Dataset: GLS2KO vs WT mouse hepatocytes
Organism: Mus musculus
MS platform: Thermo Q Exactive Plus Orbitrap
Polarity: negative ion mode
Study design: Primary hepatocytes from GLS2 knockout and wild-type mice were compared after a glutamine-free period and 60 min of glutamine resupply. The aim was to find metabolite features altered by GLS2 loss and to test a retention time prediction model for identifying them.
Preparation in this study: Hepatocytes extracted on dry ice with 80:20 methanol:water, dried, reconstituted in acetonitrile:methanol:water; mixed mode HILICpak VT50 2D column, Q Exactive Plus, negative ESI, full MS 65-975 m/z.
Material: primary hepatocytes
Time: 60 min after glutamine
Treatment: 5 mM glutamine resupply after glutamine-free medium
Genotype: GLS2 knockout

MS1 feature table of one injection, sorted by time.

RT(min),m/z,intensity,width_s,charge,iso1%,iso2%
7.59,112.9981,3.0e4,18,-,-,-
7.62,130.0409,5.7e4,4,-,-,-
7.62,127.0520,5.1e4,8,-,-,-
7.62,759.3733,4.3e4,25,-,-,-
7.63,122.0360,7.2e4,50,-,-,-
7.63,186.0384,5.7e4,35,-,-,-
7.63,121.0520,3.2e4,51,-,-,-
7.63,85.0844,3.2e4,4,-,-,-
7.65,113.0248,6.7e4,10,-,-,-
7.66,690.8829,1.1e5,32,-,-,-
7.66,113.2793,3.9e4,9,-,-,-
7.72,310.0521,9.1e4,34,-,-,-
7.72,894.8464,6.4e4,35,-,-,-
7.72,414.9464,5.8e4,45,-,-,-
7.72,112.9467,5.5e4,5,-,-,-
7.72,446.0272,5.4e4,19,-,-,-
7.72,158.0472,3.7e4,28,-,-,-
7.72,694.8657,3.5e4,60,-,-,-
7.72,112.9678,3.2e4,6,-,-,-
7.72,582.0029,3.0e4,13,-,-,-
7.72,794.8681,2.9e4,4,-,-,-
7.75,317.5253,3.2e4,3,-,-,-
7.78,112.8628,2.1e5,3,-,-,-
7.78,102.0560,1.5e5,9,-,-,-
7.78,113.5710,9.0e4,11,-,-,-
7.78,112.4045,8.4e4,8,-,-,-
7.78,113.0248,5.9e4,8,-,-,-
7.78,182.9773,4.7e4,24,-,-,-
7.78,126.2134,4.4e4,16,-,-,-
7.80,170.0435,6.3e4,21,-,-,-
7.82,378.0399,5.8e4,27,-,-,-
7.82,346.9587,5.7e4,45,-,-,-
7.82,514.0141,4.9e4,22,-,-,-
7.84,112.4049,8.9e4,10,-,-,-
7.84,118.0509,5.8e4,38,-,-,-
7.84,156.0666,4.2e4,119,-,-,-
7.84,482.9334,4.0e4,59,-,-,-
7.84,112.6927,3.8e4,6,-,-,-
7.84,424.9283,3.1e4,39,-,-,-
7.84,550.9200,3.1e4,55,-,-,-
7.85,113.0251,5.1e4,6,-,-,-
7.85,113.0030,3.1e4,4,-,-,-
7.88,112.9686,6.8e4,7,-,-,-
7.88,113.0026,4.7e4,9,-,-,-
7.88,126.8846,3.2e4,4,-,-,-
7.93,111.0201,8.1e4,26,-,-,-
7.93,113.5715,5.2e4,3,-,-,-
7.94,68.0142,2.5e5,39,-,-,-
7.96,112.8635,2.3e5,4,-,-,-
7.96,113.0245,5.8e4,6,-,-,-
7.96,139.0513,3.7e4,5,-,-,-
7.97,127.0511,2.4e5,9,-,-,-
7.97,157.0519,4.1e4,16,-,-,-
7.97,99.0200,3.7e4,107,-,-,-
7.97,249.3619,3.5e4,7,-,-,-
7.97,84.9242,3.3e4,5,-,-,-
7.98,101.0244,1.9e5,44,-,-,-
7.98,196.0227,9.6e4,67,-,-,-
7.98,248.5588,5.5e4,4,-,-,-
7.98,133.0520,4.7e4,15,-,-,-
7.98,171.0275,4.5e4,110,-,-,-
7.98,316.3716,3.8e4,4,-,-,-
7.98,180.7240,3.0e4,5,-,-,-
8.00,91.0302,7.7e4,75,-,-,-
8.00,217.8359,7.0e4,89,-,-,-
8.00,278.9710,6.7e4,91,-,-,-
8.00,762.8543,3.0e4,33,-,-,-
8.01,466.8424,8.2e4,66,-,-,-
8.01,124.0279,4.0e4,31,-,-,-
8.01,626.8773,3.9e4,14,-,-,-
8.01,558.8883,3.7e4,44,-,-,-
8.01,670.8064,3.1e4,46,-,-,-
8.03,132.0567,3.8e4,21,-,-,-
8.04,157.0519,5.1e4,7,-,-,-
8.04,96.0568,2.9e4,9,-,-,-
8.07,112.9689,9.7e4,11,-,-,-
8.07,113.0031,8.7e4,3,-,-,-
8.07,126.8850,6.6e4,10,-,-,-
8.07,126.9253,5.6e4,6,-,-,-
8.07,121.0295,3.8e4,93,-,-,-
8.09,113.0024,3.8e4,5,-,-,-
8.09,135.0298,3.3e4,10,-,-,-
8.10,126.7595,1.3e5,13,-,-,-
8.12,112.4044,5.8e4,6,-,-,-
8.13,126.2135,5.5e4,24,-,-,-
8.13,127.6018,5.4e4,14,-,-,-
8.15,323.0475,2.2e5,14,-,-,-
8.15,215.8377,1.6e5,96,-,-,-
8.15,391.0351,1.3e5,16,1,15,-
8.15,398.8552,1.1e5,76,-,-,-
8.15,131.0362,9.1e4,85,-,-,-
8.15,459.0223,9.0e4,16,1,16,-
8.15,127.0520,8.9e4,5,-,-,-
8.15,527.0091,8.2e4,12,-,-,-
8.15,130.0409,6.5e4,51,-,-,-
8.15,143.0363,6.1e4,131,-,-,-
8.15,602.8178,5.3e4,56,-,-,-
8.15,248.5591,4.1e4,4,-,-,-
8.15,254.8172,3.9e4,36,-,-,-
8.15,157.0518,3.9e4,8,-,-,-
8.15,253.8094,3.8e4,52,-,-,-
8.15,662.9864,3.5e4,17,-,-,-
8.15,210.9837,3.5e4,37,-,-,-
8.15,105.0458,3.3e4,59,-,-,-
8.15,171.0677,3.1e4,35,-,-,-
8.15,316.3716,2.9e4,4,-,-,-
8.19,594.9979,5.0e4,16,-,-,-
8.19,514.0142,3.9e4,39,-,-,-
8.19,169.0119,3.1e4,22,-,-,-
8.20,112.9466,5.7e4,20,-,-,-
8.20,113.0031,3.0e4,7,-,-,-
8.20,169.0618,2.9e4,13,-,-,-
8.22,101.0244,1.7e5,6,-,-,-
8.25,144.0315,3.0e4,23,-,-,-
8.28,102.0561,2.3e5,16,-,-,-
8.28,113.5714,4.7e4,6,-,-,-
8.28,113.0024,2.9e4,4,-,-,-
8.35,127.0510,1.8e5,5,-,-,-
8.35,104.9539,1.4e5,25,-,-,-
8.35,113.0355,9.0e4,48,-,-,-
8.36,101.0244,1.9e5,33,-,-,-
8.36,82.0411,6.7e4,223,-,-,-
8.36,119.0363,5.7e4,155,-,-,-
8.36,126.9518,4.3e4,18,-,-,-
8.38,112.8627,2.5e5,3,-,-,-
8.38,158.0472,3.8e4,19,-,-,-
8.39,68.0142,2.6e5,37,-,-,-
8.39,113.1085,2.4e5,9,-,-,-
8.39,534.8293,6.8e4,51,-,-,-
8.39,157.0519,5.0e4,17,-,-,-
8.39,328.9100,3.2e4,54,-,-,-
8.39,127.2546,3.1e4,5,-,-,-
8.41,127.0517,2.0e5,3,-,-,-
8.41,112.9686,3.9e4,4,-,-,-
8.49,142.9961,2.4e5,101,-,-,-
8.49,113.1084,2.3e5,10,-,-,-
8.49,341.9225,1.9e5,61,-,-,-
8.49,262.8797,1.4e5,77,-,-,-
8.49,310.0521,1.4e5,44,-,-,-
8.49,330.8675,8.0e4,85,-,-,-
8.49,446.0273,5.8e4,43,-,-,-
8.51,112.8631,2.3e5,4,-,-,-
8.51,113.1080,1.5e5,7,-,-,-
8.51,126.8855,5.0e4,7,-,-,-
8.51,355.9381,3.2e4,44,-,-,-
8.52,113.0024,3.8e4,11,-,-,-
8.54,126.9261,3.1e4,4,-,-,-
8.55,126.8844,6.0e4,4,-,-,-
8.55,112.9690,4.0e4,10,-,-,-
8.57,126.9250,6.9e4,7,-,-,-
8.57,113.0027,4.2e4,4,-,-,-
8.57,112.9463,2.9e4,22,-,-,-
8.60,158.0472,4.6e4,21,-,-,-
8.61,112.4049,4.4e4,14,-,-,-
8.62,113.5708,4.3e4,7,-,-,-
8.62,142.0122,4.2e4,14,-,-,-
8.62,157.0519,4.0e4,7,-,-,-
8.64,133.0520,4.8e4,30,-,-,-
8.65,126.5562,3.3e4,11,-,-,-
8.67,378.0399,7.6e4,43,-,-,-
8.68,242.0646,2.6e5,50,-,-,-
8.68,110.0361,1.8e5,9,-,-,-
8.68,316.7394,1.6e5,46,-,-,-
8.68,134.0472,1.6e5,114,1,7,-
8.68,127.6025,6.2e4,10,-,-,-
8.68,318.7375,6.0e4,55,-,-,-
8.68,126.8586,5.4e4,13,-,-,-
8.70,170.0435,1.2e5,45,-,-,-
8.70,126.7597,1.1e5,7,-,-,-
8.70,270.8121,6.6e4,35,-,-,-
8.70,112.8636,5.5e4,7,-,-,-
8.76,126.8843,4.5e4,7,-,-,-
8.80,112.8629,2.1e5,4,-,-,-
8.80,756.9548,3.5e4,8,-,-,-
8.80,331.0262,3.1e4,13,-,-,-
8.80,84.9242,3.1e4,5,-,-,-
8.80,198.0749,3.1e4,32,-,-,-
8.81,484.9992,2.1e5,11,1,14,-
8.81,110.0360,1.8e5,13,-,-,-
8.81,552.9859,1.4e5,11,-,-,-
8.81,263.0383,1.3e5,12,-,-,-
8.81,250.8403,1.1e5,16,-,-,-
8.81,74.0248,9.6e4,28,-,-,-
8.81,620.9766,9.0e4,7,1,14,-
8.81,127.6019,8.4e4,14,-,-,-
8.81,126.2134,8.3e4,16,-,-,-
8.81,688.9656,6.8e4,9,-,-,-
8.81,127.0525,4.4e4,3,-,-,-
8.81,113.5709,3.6e4,10,-,-,-
8.81,212.7315,3.6e4,3,-,-,-
8.81,112.4047,3.4e4,6,-,-,-
8.81,371.0066,2.9e4,6,-,-,-
8.84,109.0408,1.3e5,34,-,-,-
8.86,430.9314,4.0e4,10,-,-,-
8.86,498.9185,3.9e4,9,-,-,-
8.86,196.0544,3.3e4,16,-,-,-
8.86,344.9458,3.1e4,15,-,-,-
8.87,130.0408,6.6e4,3,-,-,-
8.90,126.9247,5.2e4,8,-,-,-
8.90,144.0316,3.8e4,6,-,-,-
